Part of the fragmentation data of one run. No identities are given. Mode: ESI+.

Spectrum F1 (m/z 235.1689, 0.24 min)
(217.1244 : 100)
(104.9214 : 65)
(191.0782 : 57)
(180.1707 : 53)
(193.0857 : 46)
(207.1860 : 37)
(192.0615 : 33)
(188.9599 : 30)
(135.0082 : 25)
(177.9708 : 21)

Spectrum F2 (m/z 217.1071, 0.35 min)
(154.9639 : 100)
(172.9560 : 86)
(199.1625 : 59)
(200.1128 : 40)
(131.0924 : 31)
(156.9106 : 17)
(130.1718 : 16)
(189.1812 : 14)
(114.9374 : 13)
(176.9703 : 12)

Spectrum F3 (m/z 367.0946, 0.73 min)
(309.0340 : 100)
(349.3263 : 75)
(340.0828 : 56)
(307.0991 : 20)
(341.1829 : 17)
(262.7863 : 16)
(233.1384 : 14)
(335.2544 : 13)
(175.0734 : 13)
(213.2615 : 10)

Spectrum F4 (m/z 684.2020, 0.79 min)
(429.1601 : 100)
(341.0361 : 22)
(355.1712 : 19)
(445.2642 : 11)
(371.0909 : 10)
(651.3004 : 8)
(598.6312 : 7)
(563.0320 : 6)
(339.2565 : 6)
(666.9771 : 6)

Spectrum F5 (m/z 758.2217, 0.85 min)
(281.0383 : 100)
(503.2487 : 63)
(429.2087 : 52)
(355.1717 : 24)
(737.1889 : 19)
(725.9532 : 16)
(738.9468 : 14)
(324.9709 : 14)
(445.2761 : 13)
(698.7151 : 13)

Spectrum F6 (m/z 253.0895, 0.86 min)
(235.1234 : 100)
(236.1310 : 14)
(217.2095 : 13)
(120.9914 : 10)
(195.2327 : 8)
(192.9207 : 7)
(211.0551 : 7)
(153.0360 : 7)
(174.9537 : 6)
(140.0873 : 6)

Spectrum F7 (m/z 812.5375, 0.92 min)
(627.6561 : 100)
(725.6165 : 24)
(605.7287 : 23)
(207.9816 : 17)
(721.6362 : 13)
(723.2697 : 10)
(712.6360 : 9)
(726.7480 : 8)
(730.8130 : 6)
(459.3533 : 5)

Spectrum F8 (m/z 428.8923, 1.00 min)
(318.9482 : 100)
(341.0803 : 77)
(358.9994 : 21)
(270.2906 : 16)
(371.2063 : 14)
(340.3699 : 12)
(320.0219 : 11)
(412.4236 : 11)
(411.4101 : 10)
(208.8404 : 10)

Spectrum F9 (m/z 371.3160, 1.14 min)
(259.2086 : 100)
(355.1112 : 72)
(146.9622 : 38)
(241.0876 : 27)
(128.9684 : 17)
(354.1343 : 16)
(353.2017 : 12)
(311.0544 : 11)
(356.2371 : 11)
(202.0686 : 10)

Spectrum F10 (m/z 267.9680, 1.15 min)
(251.2136 : 100)
(233.2883 : 63)
(250.2423 : 15)
(232.2917 : 14)
(149.1938 : 13)
(184.2195 : 11)
(234.2715 : 8)
(114.0064 : 6)
(223.1645 : 6)
(170.2018 : 5)

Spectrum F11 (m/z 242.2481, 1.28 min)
(242.2480 : 100)
(224.8970 : 10)
(140.9587 : 1)
(202.8840 : 1)
(232.1119 : 1)
(119.9664 : 1)
(218.1319 : 1)
(99.8547 : 1)
(107.9946 : 1)
(133.1410 : 1)

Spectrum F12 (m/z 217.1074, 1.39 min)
(155.0648 : 100)
(173.1095 : 72)
(199.1249 : 38)
(91.0300 : 7)
(158.8340 : 4)
(83.0240 : 3)

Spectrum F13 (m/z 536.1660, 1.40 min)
(281.0510 : 100)
(299.0618 : 68)
(149.0446 : 51)
(415.0366 : 48)
(344.9743 : 19)
(341.0181 : 15)
(147.0656 : 14)
(359.0289 : 12)
(221.0877 : 9)
(255.2916 : 7)

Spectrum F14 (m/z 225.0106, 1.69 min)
(207.2156 : 100)
(189.1892 : 28)
(208.1936 : 19)
(124.0712 : 18)
(152.9934 : 18)
(137.1086 : 15)
(169.0003 : 14)
(179.2057 : 13)
(110.9847 : 12)
(123.0749 : 9)

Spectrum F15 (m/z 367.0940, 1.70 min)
(309.0778 : 100)
(349.1908 : 78)
(307.1872 : 29)
(340.2171 : 27)
(323.1423 : 18)
(350.9303 : 14)
(269.0089 : 14)
(271.2237 : 13)
(205.1532 : 10)
(185.1072 : 9)

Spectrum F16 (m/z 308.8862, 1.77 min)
(291.1574 : 100)
(251.1111 : 35)
(274.1871 : 24)
(292.2250 : 23)
(229.1457 : 21)
(174.0234 : 16)
(233.1746 : 15)
(128.9451 : 15)
(179.9987 : 13)
(241.2264 : 13)

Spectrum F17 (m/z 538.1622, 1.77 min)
(521.3574 : 100)
(505.1728 : 30)
(520.3920 : 21)
(532.7836 : 11)
(281.1701 : 9)
(283.1571 : 9)
(282.2306 : 8)
(463.1945 : 6)
(453.0069 : 4)
(454.1487 : 4)

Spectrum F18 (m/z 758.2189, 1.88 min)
(281.0570 : 100)
(503.0826 : 93)
(429.1665 : 88)
(355.1451 : 40)
(341.0266 : 24)
(676.3256 : 22)
(726.3691 : 15)
(282.9504 : 9)
(444.8535 : 7)
(244.1568 : 6)

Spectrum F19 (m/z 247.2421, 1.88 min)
(124.0981 : 100)
(149.1959 : 40)
(135.1129 : 37)
(193.1682 : 24)
(163.0100 : 16)
(221.2527 : 16)
(230.1894 : 16)
(177.1454 : 14)
(203.0996 : 14)
(95.0058 : 13)

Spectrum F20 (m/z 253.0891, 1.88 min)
(235.1457 : 100)
(217.1779 : 21)
(177.1108 : 13)
(125.0800 : 11)
(207.1506 : 10)
(193.0822 : 8)
(171.1689 : 8)
(236.1405 : 8)
(153.1314 : 6)
(195.0873 : 6)

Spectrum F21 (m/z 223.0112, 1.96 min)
(165.1062 : 100)
(177.1595 : 83)
(207.1149 : 70)
(195.0576 : 47)
(163.0293 : 43)
(115.0388 : 42)
(166.1941 : 22)
(178.9793 : 17)
(204.1798 : 16)
(182.0088 : 15)

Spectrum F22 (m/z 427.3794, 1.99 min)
(269.1832 : 100)
(287.3506 : 17)
(329.0443 : 16)
(185.1020 : 14)
(129.0605 : 10)
(410.3308 : 8)
(392.0323 : 6)
(111.0051 : 6)
(408.8795 : 5)
(383.8796 : 5)

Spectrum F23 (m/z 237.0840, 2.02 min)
(219.0869 : 100)
(195.0388 : 56)
(196.8236 : 22)
(179.1449 : 21)
(99.1126 : 18)
(165.0308 : 18)
(193.1898 : 11)
(154.9782 : 10)
(153.0900 : 10)
(149.0004 : 9)

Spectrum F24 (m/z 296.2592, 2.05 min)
(279.1002 : 100)
(261.2133 : 40)
(278.0540 : 16)
(280.0178 : 12)
(221.1542 : 10)
(251.2381 : 6)
(253.1689 : 5)
(191.0220 : 4)
(243.2316 : 4)
(198.0432 : 4)

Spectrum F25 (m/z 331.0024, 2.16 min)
(252.9375 : 100)
(254.9876 : 74)
(286.0340 : 15)
(208.2036 : 14)
(207.2612 : 12)
(175.9856 : 11)
(271.2480 : 8)
(312.9427 : 7)
(219.1566 : 6)
(99.0349 : 6)

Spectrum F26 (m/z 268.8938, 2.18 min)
(251.1789 : 100)
(233.2665 : 40)
(252.2626 : 17)
(223.1071 : 17)
(151.1488 : 10)
(155.2010 : 9)
(225.9476 : 8)
(209.1105 : 8)
(156.0417 : 7)
(167.1764 : 7)

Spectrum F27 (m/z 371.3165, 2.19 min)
(259.1873 : 100)
(355.1407 : 95)
(129.0449 : 27)
(241.2558 : 27)
(147.0886 : 13)
(353.0698 : 11)
(111.0711 : 10)
(268.2321 : 9)
(327.0596 : 8)
(354.3372 : 8)

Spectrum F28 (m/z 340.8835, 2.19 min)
(322.9622 : 100)
(295.2917 : 18)
(164.9069 : 9)
(298.1086 : 9)
(139.0364 : 7)
(136.9830 : 7)
(95.0700 : 7)
(325.0351 : 6)
(281.9068 : 6)
(296.8621 : 5)

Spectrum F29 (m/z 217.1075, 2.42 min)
(154.9912 : 100)
(199.1048 : 100)
(173.0583 : 80)
(199.9677 : 22)
(198.0992 : 9)
(156.0056 : 6)
(161.0691 : 4)

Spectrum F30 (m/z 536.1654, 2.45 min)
(281.0509 : 100)
(299.0617 : 70)
(415.0374 : 58)
(149.0447 : 52)
(147.0656 : 22)
(341.0175 : 20)
(326.9650 : 13)
(221.0851 : 13)
(223.0637 : 12)
(525.0600 : 8)

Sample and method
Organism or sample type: Homo sapiens
MS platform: LTQ Orbitrap Velos
Method: lipidomics, positive mode
Time: 3 hours
Material: Calu-3 2B4 cells
Treatment: icMERS-CoV infection
Project: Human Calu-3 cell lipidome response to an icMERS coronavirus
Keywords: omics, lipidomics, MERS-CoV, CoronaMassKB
